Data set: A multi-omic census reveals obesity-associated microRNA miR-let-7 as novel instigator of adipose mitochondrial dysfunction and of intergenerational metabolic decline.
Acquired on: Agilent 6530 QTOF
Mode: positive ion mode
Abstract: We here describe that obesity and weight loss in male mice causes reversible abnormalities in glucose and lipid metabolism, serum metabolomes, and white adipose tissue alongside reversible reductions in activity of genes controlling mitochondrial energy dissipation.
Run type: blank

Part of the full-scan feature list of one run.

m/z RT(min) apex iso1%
142.057 3.90 7.8e2 -
111.017 3.90 7.6e2 -
156.042 3.91 1.7e3 -
495.155 3.91 1.6e3 -
413.264 3.91 1.4e3 -
461.086 3.92 2.6e3 -
124.084 3.92 1.0e3 -
400.254 3.92 2.2e3 27
151.034 3.93 1.3e3 -
143.995 3.93 1.0e3 -
109.945 3.93 9.8e2 -
384.223 3.93 3.0e3 29
406.203 3.93 2.3e3 -
291.084 3.94 1.7e3 -
362.124 3.94 1.2e3 -
109.075 3.94 1.1e3 -
225.108 3.94 8.3e2 -
194.122 3.94 1.2e3 -
318.153 3.95 3.2e3 -
443.129 3.95 1.9e3 -
144.038 3.95 1.3e3 -
140.961 3.95 1.1e3 -
422.157 3.95 1.1e3 -
194.118 3.95 1.1e3 -
377.141 3.95 1.8e3 -
399.124 3.95 1.6e3 -
89.060 3.97 3.4e3 -
323.102 3.97 3.2e3 -
262.263 3.97 2.7e3 -
177.111 3.97 2.1e3 -
355.162 3.97 1.6e3 -
180.990 3.97 1.3e3 -
181.985 3.97 8.3e2 -
139.052 3.97 2.6e3 -
284.206 3.97 1.7e3 -
147.038 3.97 1.3e3 -
142.051 3.97 7.8e2 -
96.961 3.98 8.7e2 -
223.119 3.98 1.5e3 -
321.152 3.99 2.7e3 17
